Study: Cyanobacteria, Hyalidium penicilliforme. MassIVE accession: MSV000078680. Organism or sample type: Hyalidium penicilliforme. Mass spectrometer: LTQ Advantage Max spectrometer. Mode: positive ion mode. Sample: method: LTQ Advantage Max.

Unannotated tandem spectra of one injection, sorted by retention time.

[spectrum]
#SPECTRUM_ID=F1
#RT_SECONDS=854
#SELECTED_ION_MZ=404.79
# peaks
372.125: 1.00
387.405: 0.37
386.329: 0.37
373.176: 0.30
368.693: 0.27
293.174: 0.18
322.389: 0.18
361.796: 0.16
367.308: 0.15
316.290: 0.15

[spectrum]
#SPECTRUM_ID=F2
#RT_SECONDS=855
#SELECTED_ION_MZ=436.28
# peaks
404.242: 1.00
418.335: 0.56
376.182: 0.37
400.126: 0.23
386.147: 0.22
323.351: 0.21
372.191: 0.21
409.298: 0.16
282.152: 0.13
421.518: 0.12

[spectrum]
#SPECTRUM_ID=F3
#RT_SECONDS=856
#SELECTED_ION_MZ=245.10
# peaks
147.159: 1.00
189.024: 0.89
150.910: 0.87
227.221: 0.70
133.051: 0.56
186.940: 0.41
132.019: 0.41
229.272: 0.40
207.124: 0.33
203.073: 0.30

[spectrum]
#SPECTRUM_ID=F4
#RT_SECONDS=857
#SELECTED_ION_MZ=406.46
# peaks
374.234: 1.00
370.204: 0.48
371.332: 0.13
266.233: 0.09
388.202: 0.08
342.312: 0.06
375.154: 0.05
137.158: 0.05

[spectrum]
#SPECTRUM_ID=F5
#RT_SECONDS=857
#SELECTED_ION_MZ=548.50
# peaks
530.069: 1.00
492.309: 0.93
396.294: 0.71
531.210: 0.61
504.292: 0.51
516.306: 0.44
517.366: 0.42
443.387: 0.33
429.330: 0.32
364.376: 0.22

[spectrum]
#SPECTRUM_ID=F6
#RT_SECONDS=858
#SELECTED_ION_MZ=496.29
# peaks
486.847: 1.00
464.221: 0.55
464.930: 0.45
473.783: 0.29
477.719: 0.24
292.219: 0.16
437.336: 0.15
478.323: 0.14
260.135: 0.11
208.048: 0.08

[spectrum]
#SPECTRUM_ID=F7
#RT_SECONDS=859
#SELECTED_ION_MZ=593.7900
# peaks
369.157: 1.00
466.209: 0.24
370.165: 0.22
341.149: 0.19
207.140: 0.17
225.054: 0.14
208.175: 0.09
434.215: 0.06
467.270: 0.05
462.198: 0.05

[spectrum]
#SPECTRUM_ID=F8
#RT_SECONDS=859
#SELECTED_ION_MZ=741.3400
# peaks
423.057: 1.00
598.230: 0.59
709.464: 0.43
501.301: 0.33
262.085: 0.23
506.183: 0.16
441.209: 0.15
723.226: 0.10
316.257: 0.08
597.622: 0.08

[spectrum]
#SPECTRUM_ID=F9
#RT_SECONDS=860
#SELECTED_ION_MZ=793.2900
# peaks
717.460: 1.00
671.370: 0.94
705.368: 0.35
774.816: 0.11
775.639: 0.11
734.985: 0.07
653.448: 0.07
687.453: 0.06
672.636: 0.06
760.691: 0.06

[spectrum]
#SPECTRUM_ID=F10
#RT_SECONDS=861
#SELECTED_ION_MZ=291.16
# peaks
273.261: 1.00
169.103: 0.40
175.062: 0.24
255.142: 0.23
189.188: 0.19
245.173: 0.18
258.868: 0.16
185.188: 0.15
263.094: 0.12
203.127: 0.11

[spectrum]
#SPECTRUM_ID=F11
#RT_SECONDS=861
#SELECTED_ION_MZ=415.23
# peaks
379.182: 1.00
397.092: 0.74
357.131: 0.73
371.178: 0.61
296.307: 0.59
383.283: 0.56
399.363: 0.51
387.204: 0.38
235.132: 0.37
384.229: 0.34

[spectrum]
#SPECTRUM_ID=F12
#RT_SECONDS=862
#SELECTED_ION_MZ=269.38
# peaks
251.192: 1.00
241.060: 0.61
233.222: 0.32
213.151: 0.30
237.112: 0.28
236.260: 0.23
105.097: 0.13
149.145: 0.12
178.040: 0.09
201.076: 0.08
